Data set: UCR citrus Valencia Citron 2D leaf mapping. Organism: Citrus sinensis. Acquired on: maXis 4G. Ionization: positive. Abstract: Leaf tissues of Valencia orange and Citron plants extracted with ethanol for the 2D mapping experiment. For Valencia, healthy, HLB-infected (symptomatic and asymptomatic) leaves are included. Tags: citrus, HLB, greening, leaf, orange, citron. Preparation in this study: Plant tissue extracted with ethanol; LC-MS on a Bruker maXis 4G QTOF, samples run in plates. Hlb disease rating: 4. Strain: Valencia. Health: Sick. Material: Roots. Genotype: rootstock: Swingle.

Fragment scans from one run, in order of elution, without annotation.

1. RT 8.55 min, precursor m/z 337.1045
strong (>30%): 335.1622 337.1054
medium (5-30%): 168.9879 193.0784 229.0734 250.9483 283.1395 298.9186 312.9193 317.0961 330.9153
weak (<5%): 94.0266 139.1504 225.9263 240.8523 282.0803 301.2773 314.1129 316.1076 333.0178 335.2172

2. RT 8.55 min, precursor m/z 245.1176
strong (>30%): 189.0545 245.1139
medium (5-30%): 81.0710 106.0872 131.0442 162.0667 168.0585 194.1359 201.0679 213.0274 214.0701 215.0726 219.0771 221.1484 222.0823 228.0839 230.0889 231.7669 234.1767 238.8796 243.2812

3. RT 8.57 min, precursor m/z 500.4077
strong (>30%): 500.4127
medium (5-30%): 147.1196 187.1495 215.1801 273.2177 325.2964 343.2983 441.3685 442.3804
weak (<5%): 147.0270 167.0482 173.0624 183.1164 224.0842 239.1327 243.1028 253.1459 258.1538 282.0215 285.0172 401.1541 497.3195

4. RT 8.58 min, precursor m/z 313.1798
strong (>30%): 149.0611 257.1183 313.1782
medium (5-30%): 138.9062 151.8683 162.0665 163.9926 175.0469 189.0562 195.0521 197.1573 201.0087 266.9098 269.0793 281.0835 287.6890 288.6891 294.8892 297.2019 308.7035 310.0451 311.1227

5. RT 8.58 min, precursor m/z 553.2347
strong (>30%): 258.0778 286.0712 310.1073 338.1042 553.2326
medium (5-30%): 184.0762 215.0580 232.1160 241.0421 250.1546 251.1621 255.0496 280.0603 287.0756 288.0853 311.0957 323.0797 339.1085 481.3220 535.2352 536.2187 551.3171

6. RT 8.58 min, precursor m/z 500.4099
strong (>30%): 500.4082
medium (5-30%): 119.0865 147.0462 255.2123 257.2332 259.0932 441.3720 459.1531 481.3643 497.3592
weak (<5%): 137.1266 184.1081 227.0713 237.0066 243.0727 243.1160 248.1443 367.2967 376.2306 416.9952 482.4287 498.3663

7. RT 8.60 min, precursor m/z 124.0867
strong (>30%): 124.0844
medium (5-30%): 83.0627 84.9578 120.9807

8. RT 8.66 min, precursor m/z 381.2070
strong (>30%): 203.0334 257.0816 259.0950 313.1422 381.2029
medium (5-30%): 135.1144 215.0372 215.0801 217.0493 241.0490 241.0879 255.0959 271.0938 273.1116 283.0936 314.1469 325.1387 339.1567
weak (<5%): 242.0636 245.0871 247.0990 321.2234

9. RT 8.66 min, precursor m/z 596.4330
strong (>30%): 596.4255
medium (5-30%): 149.0605 245.0795 257.0793 313.1470 317.2266 337.0937 337.2516 363.2717 493.3315 537.3934 538.4014
weak (<5%): 135.1108 161.1340 173.1301 183.1151 209.1234 338.2721 340.1905 435.3231 439.3364 537.3231

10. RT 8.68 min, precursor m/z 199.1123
strong (>30%): 199.1105
medium (5-30%): 128.0655 128.9470 129.0723 130.0167 136.0668 142.0719 143.0854 157.0606 158.9587 166.0794 171.0743 172.0869 174.9817 175.9278 181.1073 184.0816

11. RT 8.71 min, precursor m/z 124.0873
strong (>30%): 124.0869
medium (5-30%): 115.9655

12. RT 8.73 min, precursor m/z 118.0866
strong (>30%): 118.0890
medium (5-30%): 115.9653

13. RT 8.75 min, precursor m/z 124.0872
strong (>30%): 124.0857
medium (5-30%): 123.0919 124.0349

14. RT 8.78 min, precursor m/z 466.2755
strong (>30%): 250.1596 466.2748
medium (5-30%): 207.1117 220.1121 234.1265 235.1351 248.1416 251.1619 339.2890
weak (<5%): 195.1049 196.1149 201.0933 208.1165 217.1618 233.0965 233.1220 248.1694 250.0877 260.1456 342.1531 408.1971 409.1972

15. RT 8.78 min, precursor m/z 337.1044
strong (>30%): 337.1061
medium (5-30%): 110.0921 127.0067 150.0634 159.1041 162.1320 163.1528 169.1120 186.2411 199.1230 207.0981 229.0527 231.1324 281.0529 302.1442 305.1773 307.6692 310.1036 315.1667 316.6661 333.0697 335.2219

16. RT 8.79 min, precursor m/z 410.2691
strong (>30%): 121.0284 410.2694
medium (5-30%): 122.0346 180.0639 342.2015
weak (<5%): 122.0942 133.1013 161.1263 162.0558 162.1458 163.0624 164.0717 174.1127 177.1596 181.0646 189.0893 222.1853 275.0676 387.7027 388.2055 401.2363 405.1237

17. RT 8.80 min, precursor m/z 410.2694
strong (>30%): 121.0283 410.2702
medium (5-30%): 164.0699 180.0659
weak (<5%): 107.0872 122.0329 146.0559 161.1397 165.0561 177.0422 181.0684 185.0655 197.1190 212.1561 243.0826 246.1156 248.1307 259.7978 342.1974 353.1914 396.2171 399.7680

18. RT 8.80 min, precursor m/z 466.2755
strong (>30%): 250.1606 466.2761
medium (5-30%): 172.1117 194.0998 207.1080 220.1119 221.1183 234.1277 235.1327 251.1627 316.1989 339.2887 408.2005 410.2224 419.1768
weak (<5%): 156.0829 201.0924 205.0913 218.0985 244.1071 252.1644 260.1473

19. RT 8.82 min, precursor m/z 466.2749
strong (>30%): 250.1557 339.2900 466.2705
medium (5-30%): 89.0583 119.0852 195.1125 217.0853 220.1122 224.1474 229.0904 234.1312 235.1361 251.1606 260.1429 316.2037 340.2973 380.2081 410.2618 419.1792 443.0301 446.7939 454.2553

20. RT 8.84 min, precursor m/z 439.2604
strong (>30%): 409.1869 409.6906 418.1957
medium (5-30%): 183.0428 191.0292 201.0571 234.1243 239.1480 305.0454 313.1175 313.2629 365.1495 369.3821 381.2083 406.2992 410.1924 418.2431 418.6956 420.7000 421.3453 423.2904 437.2276

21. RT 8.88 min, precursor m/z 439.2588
strong (>30%): 381.2798 423.2924
medium (5-30%): 107.0873 133.0998 137.0963 145.0994 147.1179 161.0985 175.1518 183.0404 187.1485 189.1363 207.1361 229.1998 353.2750 382.2821 424.2928
weak (<5%): 129.0689 189.0950 201.1673 313.2737 381.1988

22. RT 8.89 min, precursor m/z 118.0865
strong (>30%): 118.0867
medium (5-30%): 95.0127

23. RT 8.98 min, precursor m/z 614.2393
strong (>30%): 614.2393
medium (5-30%): 287.0804 302.1023 313.1436 354.1277 368.1428 545.1661
weak (<5%): 203.0730 205.0872 215.0346 217.0501 230.0642 259.1031 269.0707 301.0956 323.1534 336.1263 338.1030 494.2418 546.1571 553.4423 612.2799

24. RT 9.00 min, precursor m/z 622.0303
strong (>30%): 622.0260
medium (5-30%): 147.1175 168.0854 217.0858 218.1292 245.9332 259.1314 298.3508 313.1451 336.9533 338.1021 360.9047 360.9364 372.0384 457.9850 477.9893 523.4340 547.2322 554.3524 601.2599 619.2773 620.2966

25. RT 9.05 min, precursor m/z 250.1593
strong (>30%): 220.1111 234.1297 235.1361 250.1616
medium (5-30%): 180.0821 193.0920 194.0984 195.0878 203.0807 208.1118 217.0994 218.0858 219.1087 221.1140 236.1407 246.9064
weak (<5%): 157.0881 167.0801 174.0829 194.0763 220.0817 235.0969

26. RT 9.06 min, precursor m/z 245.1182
strong (>30%): 245.1202
medium (5-30%): 131.0495 147.0502 150.0737 157.8905 181.1575 187.0414 189.0568 212.1412 214.0495 221.1504 228.0733 233.0891

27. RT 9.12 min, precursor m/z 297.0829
strong (>30%): 256.2647
medium (5-30%): 175.0357 181.0847 185.0139 187.0062 210.9931 226.0516 231.1041 233.9345 249.9639 255.0714 256.2294 257.2687 266.0201 267.0011 267.9869 273.0683 281.0540 282.0480 282.0828 283.0272 284.0337

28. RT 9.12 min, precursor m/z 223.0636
strong (>30%): 209.0168 223.0624
medium (5-30%): 136.1174 156.9807 163.0744 174.9916 177.0806 178.9622 180.9866 182.9912 200.9675 204.1780 207.0253 211.0099 218.8982

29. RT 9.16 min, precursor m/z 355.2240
strong (>30%): 355.2272
medium (5-30%): 77.0033 90.0543 115.9646 128.1061 129.8512 164.1061 228.9326 264.0707 273.1182 277.0553 284.0602 287.9177 315.1448 325.0905 331.0458 331.3034 349.0560 351.0754 353.2652 353.3735 353.7004

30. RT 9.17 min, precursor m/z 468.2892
strong (>30%): 196.1129 252.1745 412.2239 468.2933
medium (5-30%): 181.0875 182.0948 184.1096 195.1119 197.1160 198.1306 231.1031 250.1532 253.1823 262.1629 290.1193 300.1433 310.1242 332.1859 339.1588 339.2885 356.1606 451.3615
